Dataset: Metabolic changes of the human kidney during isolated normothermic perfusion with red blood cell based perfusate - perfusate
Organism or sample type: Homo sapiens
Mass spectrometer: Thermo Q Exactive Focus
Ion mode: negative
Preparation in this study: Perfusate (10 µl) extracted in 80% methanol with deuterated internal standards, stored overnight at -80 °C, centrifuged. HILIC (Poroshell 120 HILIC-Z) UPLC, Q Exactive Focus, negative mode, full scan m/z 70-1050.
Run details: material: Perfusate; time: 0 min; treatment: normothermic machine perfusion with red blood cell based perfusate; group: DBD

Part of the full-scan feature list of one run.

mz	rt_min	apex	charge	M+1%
214.135	22.28	2.5e5	-	-
404.014	22.28	1.0e5	-	-
276.931	22.28	8.9e4	-	-
125.900	22.33	2.9e4	-	-
180.078	22.33	4.1e4	-	-
205.159	22.36	1.7e5	-	-
96.977	22.39	1.1e5	-	-
258.921	22.40	3.1e4	-	-
215.138	22.44	3.6e4	-	-
76.970	22.45	1.4e5	-	-
123.988	22.46	9.3e4	-	-
235.120	22.46	4.2e4	-	-
339.199	22.54	4.6e4	-	-
253.217	22.54	1.1e5	-	-
96.977	22.54	1.1e5	-	-
394.867	22.55	3.8e4	-	-
134.973	22.56	7.4e4	-	-
135.894	22.56	1.7e5	-	-
145.077	22.56	1.0e5	-	-
218.852	22.56	6.1e4	-	-
293.175	22.56	3.0e4	-	-
217.853	22.57	2.3e5	-	-
221.104	22.57	1.6e5	-	-
132.868	22.57	1.3e5	-	-
134.865	22.57	6.7e4	-	-
201.122	22.57	6.6e4	-	-
137.072	22.60	4.8e4	-	-
241.217	22.60	1.2e5	1	18
125.900	22.61	2.9e4	-	-
311.168	22.62	6.3e4	-	-
96.977	22.63	1.2e5	-	-
282.252	22.63	3.2e4	-	-
248.973	22.65	2.7e5	-	-
137.892	22.65	4.7e4	-	-
196.853	22.65	4.6e4	-	-
295.830	22.65	2.9e4	-	-
164.091	22.66	3.9e4	-	-
111.020	22.68	9.4e4	-	-
192.077	22.69	3.9e4	-	-
178.963	22.69	3.0e4	-	-
161.108	22.71	8.9e4	-	-
141.067	22.71	3.0e4	-	-
123.056	22.71	2.1e5	-	-
81.046	22.71	1.1e5	-	-
132.900	22.71	9.2e4	-	-
119.061	22.71	7.0e4	-	-
124.984	22.71	3.1e4	-	-
123.022	22.71	2.9e4	-	-
85.999	22.72	1.4e5	-	-
96.977	22.72	1.1e5	-	-
96.986	22.73	7.0e4	-	-
150.075	22.73	3.1e4	-	-
84.009	22.73	9.9e4	-	-
159.939	22.78	3.3e4	-	-
294.831	22.79	9.1e4	-	-
151.051	22.81	1.4e5	-	-
158.956	22.81	6.8e4	-	-
221.874	22.81	6.3e4	-	-
125.900	22.83	3.0e4	-	-
206.942	22.84	2.4e5	-	-
227.201	22.84	1.9e5	1	17
187.107	22.84	1.9e5	-	-
194.856	22.84	5.2e4	-	-
134.080	22.84	3.3e4	-	-
333.131	22.84	3.0e4	-	-
101.061	22.85	9.4e4	-	-
270.088	22.85	7.9e4	-	-
160.935	22.85	5.7e4	-	-
257.239	22.85	3.9e4	-	-
209.129	22.85	3.8e4	-	-
243.899	22.85	2.7e5	-	-
214.859	22.85	1.1e5	-	-
130.087	22.85	7.5e4	-	-
325.184	22.85	6.5e4	-	-
162.913	22.85	4.1e4	-	-
159.075	22.86	5.8e4	-	-
126.905	22.87	3.8e4	-	-
214.047	22.89	4.2e4	-	-
131.061	22.90	3.5e4	-	-
350.076	22.90	3.3e4	-	-
210.088	22.90	1.3e5	-	-
189.139	22.90	8.4e4	-	-
83.033	22.91	1.1e5	-	-
118.927	22.91	1.1e5	-	-
160.954	22.92	7.1e4	-	-
217.878	22.92	3.9e4	-	-
146.024	22.92	5.4e4	-	-
116.010	22.92	4.7e4	-	-
150.111	22.92	3.1e4	-	-
297.152	22.92	2.9e4	-	-
96.977	22.96	1.0e5	-	-
87.045	22.96	7.7e4	-	-
281.248	22.97	1.5e5	-	-
245.894	22.97	1.0e5	-	-
101.981	22.97	4.3e4	-	-
194.093	22.97	4.2e4	-	-
212.907	22.97	3.8e4	-	-
248.080	22.97	3.1e4	-	-
351.069	22.97	2.9e4	-	-
172.088	22.98	9.2e4	-	-
148.096	22.98	8.9e4	-	-
201.906	22.98	2.9e4	-	-
199.170	22.98	7.2e4	-	-
269.248	22.98	7.0e4	-	-
339.926	22.98	4.7e4	-	-
219.175	22.99	8.6e4	-	-
357.937	22.99	6.3e4	-	-
371.055	22.99	4.9e4	1	28
319.152	22.99	3.9e4	-	-
244.897	23.00	8.4e4	-	-
196.912	23.00	3.2e4	-	-
175.124	23.00	5.6e4	-	-
105.989	23.00	4.5e4	-	-
223.872	23.00	4.2e4	-	-
115.921	23.00	3.8e4	-	-
232.924	23.03	3.1e4	-	-
